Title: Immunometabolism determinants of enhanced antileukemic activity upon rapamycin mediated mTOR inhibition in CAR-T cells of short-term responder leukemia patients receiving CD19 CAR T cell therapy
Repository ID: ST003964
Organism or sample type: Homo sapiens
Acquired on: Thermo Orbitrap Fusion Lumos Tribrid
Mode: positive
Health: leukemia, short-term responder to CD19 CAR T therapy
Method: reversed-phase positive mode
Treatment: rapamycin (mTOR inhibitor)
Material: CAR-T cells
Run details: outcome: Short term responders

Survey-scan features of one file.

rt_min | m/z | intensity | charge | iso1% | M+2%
9.66 | 710.2209 | 8.5e5 | - | - | -
9.66 | 827.9216 | 5.9e5 | 3 | 140 | -
9.66 | 130.1590 | 5.4e5 | - | - | -
9.66 | 710.3641 | 3.4e5 | - | - | -
9.66 | 709.6476 | 3.1e5 | - | - | -
9.67 | 709.7912 | 7.5e5 | - | - | -
9.67 | 621.3187 | 3.0e5 | - | - | -
9.68 | 162.9981 | 8.9e5 | - | - | -
9.68 | 621.4441 | 2.7e5 | - | - | -
9.69 | 132.0036 | 3.7e5 | - | - | -
9.70 | 128.9507 | 8.4e5 | - | - | -
9.70 | 230.1777 | 3.9e5 | - | - | -
9.71 | 125.9862 | 7.4e5 | - | - | -
9.72 | 988.3112 | 4.0e5 | - | - | -
9.72 | 988.1111 | 3.9e5 | - | - | -
9.72 | 706.6552 | 2.8e5 | - | - | -
9.73 | 706.0825 | 1.4e6 | - | - | -
9.73 | 823.5946 | 1.1e6 | 2 | 52 | -
9.73 | 705.9394 | 1.0e6 | - | - | -
9.73 | 706.3690 | 8.7e5 | - | - | -
9.73 | 823.4276 | 7.0e5 | 3 | 149 | -
9.73 | 823.9292 | 5.9e5 | - | - | -
9.73 | 706.5122 | 5.8e5 | - | - | -
9.73 | 618.0735 | 5.6e5 | - | - | -
9.73 | 617.9481 | 5.3e5 | - | - | -
9.73 | 705.7965 | 4.7e5 | 1 | 53 | -
9.73 | 123.0804 | 4.6e5 | - | - | -
9.73 | 617.8229 | 4.1e5 | 2 | 51 | -
9.73 | 618.1989 | 3.6e5 | - | - | -
9.73 | 823.2606 | 2.8e5 | - | - | -
9.74 | 706.2256 | 1.3e6 | - | - | -
9.75 | 145.0352 | 9.4e5 | - | - | -
9.75 | 111.0202 | 3.6e5 | - | - | -
9.76 | 246.1701 | 5.5e5 | 1 | 11 | -
9.76 | 123.0403 | 3.7e5 | - | - | -
9.80 | 283.1752 | 1.7e6 | 1 | 14 | -
9.80 | 305.1573 | 4.7e5 | 1 | 14 | -
9.80 | 328.2330 | 4.4e5 | 1 | 17 | -
9.82 | 316.2119 | 1.4e6 | 1 | 16 | -
9.84 | 314.1812 | 3.1e5 | - | - | -
9.86 | 143.0396 | 4.2e5 | - | - | -
9.87 | 128.9507 | 7.4e5 | - | - | -
9.88 | 300.7007 | 2.9e5 | - | - | -
9.88 | 599.3904 | 2.7e5 | 1 | 41 | -
9.91 | 125.9862 | 7.7e5 | - | - | -
9.91 | 130.9663 | 3.9e5 | - | - | -
9.93 | 130.0079 | 3.2e5 | - | - | -
9.94 | 123.0804 | 5.6e5 | - | - | -
9.94 | 272.1858 | 3.3e5 | 1 | 17 | -
9.96 | 139.9822 | 1.9e6 | - | - | -
9.96 | 102.0338 | 3.2e5 | - | - | -
9.96 | 114.0913 | 2.8e5 | - | - | -
9.98 | 130.9664 | 3.9e5 | - | - | -
9.99 | 327.2013 | 9.9e5 | 1 | 18 | -
9.99 | 111.0202 | 4.2e5 | - | - | -
9.99 | 404.2490 | 3.2e5 | 1 | 17 | -
9.99 | 457.2655 | 2.9e5 | 1 | 29 | -
9.99 | 349.1832 | 2.7e5 | 1 | 15 | -
10.00 | 125.0597 | 4.0e5 | - | - | -
10.01 | 125.9862 | 7.4e5 | - | - | -
10.03 | 180.0656 | 1.6e6 | 1 | 9 | -
10.03 | 125.0597 | 5.7e5 | 1 | 10 | -
10.03 | 358.2071 | 4.4e5 | 1 | 19 | -
10.03 | 115.0753 | 3.0e5 | - | - | -
10.05 | 128.9507 | 7.4e5 | - | - | -
10.05 | 111.0202 | 4.2e5 | - | - | -
10.07 | 372.1862 | 6.3e5 | 1 | 16 | -
10.08 | 123.0403 | 3.6e5 | 1 | 13 | -
10.09 | 248.2221 | 8.3e5 | 1 | 16 | -
10.09 | 115.0753 | 8.3e5 | 1 | 7 | -
10.10 | 125.9862 | 6.8e5 | - | - | -
10.10 | 232.1545 | 3.2e5 | - | - | -
10.11 | 123.0804 | 6.8e5 | - | - | -
10.13 | 448.2751 | 3.0e5 | 1 | 22 | -
10.14 | 113.9636 | 1.7e6 | 1 | 3 | -
10.14 | 139.9822 | 1.7e6 | - | - | -
10.14 | 371.2274 | 7.5e5 | 1 | 18 | -
10.18 | 402.2333 | 4.8e5 | 1 | 17 | -
10.20 | 125.9862 | 7.0e5 | - | - | -
10.21 | 141.9586 | 6.2e5 | - | - | -
10.23 | 416.2126 | 4.8e5 | 1 | 20 | -
10.25 | 123.0403 | 3.9e5 | - | - | -
10.25 | 102.0338 | 3.0e5 | - | - | -
10.26 | 111.0202 | 5.0e5 | - | - | -
10.26 | 149.0233 | 3.6e5 | - | - | -
10.27 | 415.2538 | 4.4e5 | 1 | 21 | -
10.29 | 123.0804 | 7.4e5 | - | - | -
10.30 | 113.9637 | 1.6e6 | - | - | -
10.30 | 215.1254 | 9.8e5 | 1 | 10 | -
10.31 | 259.1159 | 7.4e5 | 1 | 15 | -
10.32 | 446.2595 | 4.2e5 | 1 | 29 | -
10.35 | 357.2145 | 3.2e5 | 2 | 49 | -
10.37 | 460.2388 | 3.2e5 | - | - | -
10.38 | 459.2800 | 3.8e5 | 1 | 20 | -
10.39 | 125.9862 | 6.9e5 | - | - | -
10.43 | 490.2857 | 4.1e5 | 1 | 22 | -
10.44 | 167.0896 | 1.1e6 | 1 | 10 | -
10.44 | 210.0954 | 8.3e5 | - | - | -
10.44 | 125.9862 | 8.3e5 | - | - | -
10.44 | 121.0841 | 6.1e5 | - | - | -
10.44 | 290.1601 | 5.7e5 | - | - | -
10.44 | 580.3537 | 3.1e5 | 1 | 25 | -
10.45 | 123.0804 | 8.5e5 | - | - | -
10.46 | 128.9507 | 7.6e5 | - | - | -
10.47 | 170.1175 | 3.2e5 | - | - | -
10.48 | 118.0862 | 1.1e6 | - | - | -
10.48 | 504.2651 | 4.4e5 | 1 | 25 | -
10.48 | 503.3062 | 3.4e5 | 1 | 30 | -
10.49 | 240.1807 | 3.6e5 | - | - | -
10.52 | 534.3118 | 4.1e5 | 1 | 22 | -
10.54 | 123.0804 | 9.3e5 | - | - | -
10.57 | 564.3588 | 1.8e6 | 1 | 27 | 6
10.58 | 123.0804 | 1.0e6 | - | - | -
10.58 | 283.1155 | 4.6e5 | - | - | -
10.58 | 430.2437 | 3.7e5 | 1 | 26 | -
10.59 | 111.0202 | 6.3e5 | - | - | -
10.59 | 548.2913 | 4.1e5 | 1 | 24 | -
10.61 | 113.9636 | 1.4e6 | - | - | -
10.62 | 578.3380 | 3.1e5 | 1 | 32 | -
10.63 | 118.0862 | 1.1e6 | - | - | -
10.63 | 450.2697 | 3.9e5 | 1 | 26 | -
10.65 | 265.1049 | 2.7e5 | - | - | -
10.66 | 608.3853 | 1.6e6 | 1 | 32 | -
10.66 | 306.1914 | 7.5e5 | - | - | -
10.66 | 121.0841 | 4.5e5 | - | - | -
10.66 | 195.0846 | 2.8e5 | - | - | -
10.67 | 123.0804 | 1.2e6 | - | - | -
10.67 | 139.9821 | 9.3e5 | - | - | -
10.67 | 592.3173 | 2.9e5 | - | - | -
10.69 | 118.0862 | 1.3e6 | - | - | -
10.69 | 125.9862 | 8.1e5 | - | - | -
10.69 | 622.3643 | 3.3e5 | - | - | -
10.69 | 151.0353 | 3.2e5 | - | - | -
10.69 | 292.1757 | 2.7e5 | - | - | -
10.72 | 652.4113 | 1.2e6 | 1 | 34 | 7
10.73 | 271.1308 | 6.6e5 | 1 | 15 | -
10.73 | 336.2381 | 2.8e5 | - | - | -
10.73 | 253.1051 | 2.7e5 | - | - | -
10.74 | 113.9636 | 1.4e6 | - | - | -
10.74 | 294.1913 | 6.7e5 | 1 | 13 | -
10.76 | 450.2698 | 3.9e5 | 1 | 33 | -
10.78 | 169.9773 | 9.3e5 | - | - | -
10.80 | 357.2358 | 8.6e5 | 2 | 35 | -
10.81 | 237.1485 | 1.3e6 | 1 | 14 | -
10.81 | 123.0804 | 1.3e6 | - | - | -
10.81 | 167.0128 | 6.1e5 | - | - | -
10.81 | 696.4372 | 5.5e5 | 1 | 37 | -
10.81 | 348.7224 | 3.9e5 | 2 | 42 | -
10.84 | 111.0202 | 7.3e5 | - | - | -
10.85 | 379.2489 | 9.4e5 | 2 | 38 | -
10.86 | 370.7354 | 4.1e5 | 2 | 35 | -
10.86 | 740.4629 | 2.7e5 | - | - | -
10.87 | 123.0804 | 1.4e6 | - | - | -
10.91 | 401.2618 | 8.1e5 | 2 | 50 | -
10.91 | 392.7486 | 4.2e5 | - | - | -
10.92 | 218.1388 | 4.8e5 | - | - | -
10.93 | 285.1311 | 8.8e5 | 1 | 17 | -
10.93 | 234.0956 | 4.0e5 | - | - | -
10.94 | 245.1384 | 1.1e6 | 1 | 14 | -
10.96 | 273.1674 | 1.4e6 | 1 | 9 | -
10.96 | 251.1853 | 9.9e5 | 1 | 11 | -
10.97 | 423.2752 | 5.7e5 | 2 | 52 | -
10.97 | 414.7618 | 3.1e5 | - | - | -
10.98 | 271.1154 | 8.2e5 | - | - | -
10.99 | 228.2324 | 4.2e5 | - | - | -
10.99 | 287.1475 | 2.7e5 | - | - | -
11.00 | 118.0862 | 1.1e6 | - | - | -
11.00 | 218.2116 | 7.1e5 | - | - | -
11.00 | 445.2880 | 6.2e5 | 2 | 40 | -
11.00 | 274.2013 | 4.6e5 | 1 | 21 | -
11.02 | 300.1807 | 3.8e5 | - | - | -
11.04 | 324.2017 | 4.3e5 | - | - | -
11.04 | 223.0945 | 3.6e5 | - | - | -
11.05 | 352.2329 | 1.2e6 | - | - | -
11.05 | 109.1011 | 1.0e6 | - | - | -
11.06 | 201.1121 | 5.1e5 | - | - | -
11.06 | 467.3010 | 4.1e5 | 2 | 38 | -
11.07 | 299.1103 | 1.7e6 | 1 | 13 | -
11.07 | 294.1550 | 9.5e5 | - | - | -
11.07 | 322.1861 | 6.1e5 | - | - | -
11.07 | 277.1281 | 4.2e5 | - | - | -
11.07 | 259.1175 | 3.1e5 | - | - | -
11.07 | 127.1117 | 2.9e5 | - | - | -
11.08 | 299.1487 | 6.6e5 | 1 | 17 | -
11.09 | 321.1309 | 8.8e5 | 1 | 27 | -
11.10 | 345.1520 | 5.2e5 | - | - | -
11.10 | 489.3139 | 2.8e5 | - | - | -
11.12 | 186.2217 | 1.2e6 | 1 | 13 | -
11.13 | 392.2279 | 6.5e5 | 1 | 22 | -
11.13 | 279.1205 | 5.0e5 | - | - | -
11.13 | 144.1747 | 2.9e5 | - | - | -
11.14 | 511.3272 | 3.1e5 | - | - | -
11.16 | 274.1649 | 9.7e5 | 1 | 14 | -
11.16 | 195.1014 | 2.8e5 | - | - | -
11.19 | 123.0804 | 1.7e6 | - | - | -
11.19 | 434.2747 | 7.4e5 | 1 | 25 | -
11.19 | 302.1964 | 7.3e5 | 1 | 17 | -
11.19 | 219.1381 | 3.7e5 | - | - | -
11.20 | 258.1700 | 2.7e5 | - | - | -
11.21 | 315.1438 | 2.6e5 | - | - | -
11.24 | 320.2290 | 4.2e5 | - | - | -
11.28 | 244.1544 | 3.8e5 | - | - | -
11.29 | 163.1328 | 1.4e6 | 1 | 13 | -
11.29 | 290.1964 | 7.6e5 | - | - | -
11.29 | 262.1649 | 4.5e5 | - | - | -
11.30 | 185.1150 | 6.7e5 | - | - | -
11.31 | 228.1596 | 3.3e5 | - | - | -
11.32 | 229.1436 | 6.5e5 | - | - | -
11.32 | 246.1701 | 4.1e5 | - | - | -
11.32 | 257.1380 | 3.6e5 | - | - | -
11.33 | 434.2747 | 5.5e5 | 1 | 26 | -
11.36 | 186.1489 | 2.7e5 | - | - | -
11.39 | 246.1337 | 6.0e5 | - | - | -
11.39 | 332.1703 | 2.9e5 | - | - | -
11.40 | 198.1488 | 9.7e5 | - | - | -
11.40 | 216.1594 | 5.3e5 | - | - | -
11.40 | 238.1416 | 3.4e5 | - | - | -
11.40 | 229.1072 | 3.3e5 | - | - | -
11.41 | 337.1821 | 3.7e5 | - | - | -
11.43 | 410.2748 | 3.1e5 | - | - | -
11.44 | 242.1752 | 1.6e6 | 1 | 13 | -
11.44 | 282.1677 | 4.2e5 | - | - | -
11.44 | 272.1756 | 2.9e5 | - | - | -
11.44 | 142.1227 | 2.9e5 | - | - | -
11.44 | 276.1805 | 2.8e5 | - | - | -
11.45 | 309.2273 | 9.5e5 | 1 | 17 | -
11.47 | 355.0633 | 1.9e6 | 1 | 21 | -
11.47 | 331.2091 | 6.6e5 | - | - | -
11.49 | 260.1857 | 3.3e5 | - | - | -
11.49 | 207.1591 | 2.7e5 | - | - | -
11.51 | 285.2061 | 2.8e5 | - | - | -
11.53 | 152.0165 | 1.8e6 | - | - | -
11.53 | 332.2252 | 3.2e5 | - | - | -
11.54 | 311.1651 | 9.6e5 | - | - | -
11.55 | 215.1277 | 6.9e5 | - | - | -
11.56 | 237.1104 | 4.1e5 | - | - | -
11.56 | 233.0787 | 3.5e5 | - | - | -
11.58 | 318.2276 | 5.3e5 | - | - | -
11.59 | 144.1383 | 1.4e6 | - | - | -
11.62 | 171.1492 | 5.3e5 | - | - | -
11.62 | 461.2357 | 4.9e5 | - | - | -
11.62 | 361.1824 | 3.7e5 | - | - | -
11.65 | 327.1598 | 5.7e5 | - | - | -
11.66 | 244.1908 | 4.9e5 | - | - | -
11.67 | 348.2380 | 4.6e5 | - | - | -
11.68 | 385.1468 | 9.2e5 | - | - | -
11.68 | 253.1618 | 6.3e5 | - | - | -
11.68 | 335.1467 | 6.3e5 | - | - | -
11.68 | 251.1462 | 4.3e5 | - | - | -
11.68 | 380.1914 | 4.3e5 | - | - | -
11.68 | 363.1650 | 3.5e5 | - | - | -
11.72 | 256.1544 | 2.9e5 | - | - | -
11.72 | 227.1643 | 2.8e5 | - | - | -
11.74 | 271.1724 | 1.8e6 | - | - | -
11.74 | 217.9567 | 5.1e5 | - | - | -
11.74 | 273.1693 | 3.5e5 | - | - | -
11.75 | 242.1752 | 7.1e5 | - | - | -
11.75 | 264.1572 | 3.3e5 | - | - | -
11.78 | 283.1904 | 1.7e6 | 1 | 18 | -
11.80 | 323.1836 | 1.3e6 | - | - | -
11.82 | 184.1697 | 6.2e5 | - | - | -
11.82 | 309.1495 | 5.7e5 | - | - | -
11.82 | 221.1171 | 2.7e5 | - | - | -
11.83 | 256.1908 | 1.6e6 | - | - | -
11.83 | 252.1571 | 1.3e6 | - | - | -
11.83 | 262.2377 | 6.1e5 | - | - | -
11.83 | 166.1590 | 4.0e5 | - | - | -
11.84 | 296.1836 | 3.9e5 | - | - | -
11.88 | 222.1468 | 8.5e5 | - | - | -
11.88 | 183.1381 | 3.9e5 | - | - | -
11.91 | 258.1700 | 5.5e5 | - | - | -
11.92 | 367.2688 | 6.7e5 | - | - | -
11.92 | 389.2511 | 4.6e5 | - | - | -
11.92 | 353.1452 | 4.2e5 | - | - | -
11.92 | 330.1912 | 3.2e5 | - | - | -
11.94 | 384.2955 | 7.7e5 | - | - | -
11.94 | 277.1067 | 4.9e5 | - | - | -
11.94 | 315.1795 | 3.9e5 | - | - | -
11.94 | 293.1962 | 3.5e5 | - | - | -
11.95 | 136.0215 | 4.6e5 | - | - | -
11.97 | 216.1958 | 8.3e5 | - | - | -
11.97 | 358.2225 | 4.2e5 | - | - | -
11.97 | 592.2515 | 2.7e5 | - | - | -
11.98 | 314.1964 | 2.8e5 | - | - | -
11.99 | 334.2224 | 8.3e5 | - | - | -
12.00 | 363.1781 | 4.5e5 | - | - | -
12.02 | 229.1436 | 6.9e5 | - | - | -
12.04 | 281.1745 | 1.2e6 | 1 | 19 | -
12.04 | 263.1642 | 8.0e5 | - | - | -
12.04 | 316.2119 | 7.8e5 | - | - | -
12.05 | 382.2798 | 3.1e5 | - | - | -
12.06 | 321.1675 | 1.4e6 | 1 | 22 | -
12.06 | 258.2064 | 5.3e5 | - | - | -
12.06 | 272.1856 | 3.4e5 | - | - | -
12.12 | 339.1841 | 3.7e5 | - | - | -
12.14 | 311.2695 | 1.7e6 | 1 | 17 | -
12.14 | 339.1414 | 6.5e5 | - | - | -
12.14 | 344.2066 | 2.7e5 | - | - | -
12.15 | 334.1860 | 1.3e6 | - | - | -
12.15 | 241.1799 | 4.6e5 | - | - | -
12.16 | 213.1485 | 1.1e6 | - | - | -
12.16 | 466.2279 | 4.4e5 | - | - | -
12.17 | 471.1833 | 7.3e5 | 1 | 23 | -
12.18 | 257.0573 | 1.5e6 | - | - | -
12.18 | 323.1472 | 1.3e6 | - | - | -
12.18 | 230.1752 | 8.8e5 | - | - | -
12.18 | 274.0839 | 5.9e5 | - | - | -
12.18 | 279.0392 | 4.8e5 | - | - | -
12.18 | 159.0804 | 4.5e5 | - | - | -
12.20 | 299.1853 | 5.2e5 | - | - | -
12.21 | 198.1852 | 1.3e6 | - | - | -
12.21 | 270.1853 | 1.2e6 | - | - | -
12.21 | 180.1748 | 7.3e5 | - | - | -
12.21 | 408.2228 | 6.4e5 | - | - | -
12.22 | 163.1481 | 5.3e5 | - | - | -
12.22 | 139.0179 | 3.2e5 | - | - | -
12.22 | 227.1464 | 2.8e5 | - | - | -
12.23 | 243.1227 | 2.9e5 | - | - | -
12.24 | 301.1645 | 3.3e5 | - | - | -
12.24 | 277.1423 | 2.7e5 | - | - | -
12.25 | 227.1643 | 3.8e5 | - | - | -
12.25 | 383.1677 | 3.7e5 | - | - | -
12.25 | 365.1571 | 3.3e5 | - | - | -
12.25 | 273.2061 | 3.3e5 | - | - | -
12.26 | 209.1536 | 7.8e5 | - | - | -
12.26 | 313.2004 | 3.1e5 | - | - | -
12.27 | 253.1049 | 5.6e5 | - | - | -
12.27 | 371.2050 | 4.0e5 | - | - | -
12.29 | 359.2058 | 3.0e5 | - | - | -
12.30 | 214.2529 | 1.2e6 | 1 | 17 | -
12.31 | 482.2595 | 2.9e5 | - | - | -
12.31 | 545.2567 | 2.7e5 | - | - | -
12.32 | 232.1908 | 5.2e5 | - | - | -
12.32 | 413.1784 | 4.6e5 | - | - | -
12.33 | 200.2373 | 1.3e6 | - | - | -
12.33 | 102.0338 | 5.6e5 | - | - | -
12.33 | 447.2926 | 2.7e5 | - | - | -
12.34 | 236.1623 | 1.9e6 | 1 | 16 | -
12.34 | 442.3374 | 1.5e6 | 1 | 26 | -
12.34 | 327.1416 | 1.3e6 | - | - | -
12.34 | 197.1536 | 1.0e6 | - | - | -
12.34 | 350.2173 | 8.6e5 | - | - | -
12.34 | 300.1806 | 4.5e5 | - | - | -
12.34 | 215.1641 | 4.2e5 | - | - | -
12.34 | 425.3110 | 3.8e5 | - | - | -
12.36 | 230.2480 | 1.7e6 | 1 | 14 | -
12.36 | 284.9612 | 9.1e5 | - | - | -
12.36 | 286.9584 | 7.6e5 | - | - | -
12.36 | 179.1432 | 5.4e5 | - | - | -
12.37 | 322.1861 | 1.3e6 | - | - | -
12.37 | 225.1851 | 3.8e5 | - | - | -
12.38 | 396.2227 | 7.7e5 | - | - | -
12.38 | 415.2323 | 2.9e5 | - | - | -
12.39 | 475.2146 | 5.2e5 | - | - | -
12.40 | 401.1782 | 1.2e6 | 1 | 23 | -
12.40 | 394.2435 | 3.8e5 | - | - | -
12.40 | 424.2543 | 3.1e5 | - | - | -
12.41 | 268.1908 | 5.0e5 | - | - | -
12.41 | 470.2595 | 4.9e5 | - | - | -
12.41 | 392.2643 | 4.2e5 | - | - | -
12.41 | 286.2015 | 3.0e5 | - | - | -
12.42 | 243.1591 | 7.3e5 | - | - | -
12.43 | 272.2584 | 9.6e5 | - | - | -
12.43 | 238.1803 | 4.2e5 | - | - | -
12.44 | 256.1907 | 4.6e5 | - | - | -
12.44 | 189.1639 | 2.9e5 | - | - | -
12.46 | 434.2384 | 3.4e5 | - | - | -
12.46 | 288.2535 | 2.8e5 | - | - | -
12.47 | 200.2372 | 7.7e5 | - | - | -
12.47 | 440.3219 | 4.7e5 | - | - | -
12.47 | 528.3012 | 2.8e5 | - | - | -
12.48 | 344.2066 | 8.7e5 | - | - | -
12.48 | 297.1859 | 7.8e5 | - | - | -
12.48 | 349.1623 | 4.1e5 | - | - | -
12.48 | 370.1918 | 3.6e5 | - | - | -
12.48 | 185.1537 | 3.2e5 | - | - | -
12.48 | 291.1579 | 3.1e5 | - | - | -
12.49 | 311.2218 | 1.4e6 | 1 | 20 | -
12.49 | 302.1964 | 9.0e5 | - | - | -
12.49 | 383.1740 | 5.9e5 | - | - | -
12.49 | 288.2899 | 3.6e5 | - | - | -
12.49 | 417.2098 | 3.6e5 | - | - | -
12.49 | 316.1755 | 3.0e5 | - | - | -
12.49 | 466.3010 | 2.7e5 | - | - | -
12.50 | 408.2593 | 5.7e5 | - | - | -
12.50 | 167.1430 | 4.8e5 | - | - | -
12.50 | 330.2275 | 2.9e5 | - | - | -
12.50 | 374.2536 | 2.7e5 | - | - | -
12.50 | 527.2831 | 2.7e5 | - | - | -
12.51 | 335.1836 | 4.3e5 | - | - | -
12.51 | 401.1577 | 3.2e5 | - | - | -
12.51 | 288.2171 | 3.0e5 | - | - | -
12.52 | 369.1884 | 1.4e6 | - | - | -
12.52 | 199.1693 | 1.2e6 | - | - | -
12.52 | 351.2148 | 9.9e5 | - | - | -
12.52 | 261.1098 | 5.3e5 | - | - | -
12.52 | 255.1953 | 4.3e5 | - | - | -
12.52 | 293.1366 | 4.2e5 | - | - | -
12.52 | 163.0754 | 3.7e5 | - | - | -
12.52 | 462.2700 | 3.6e5 | - | - | -
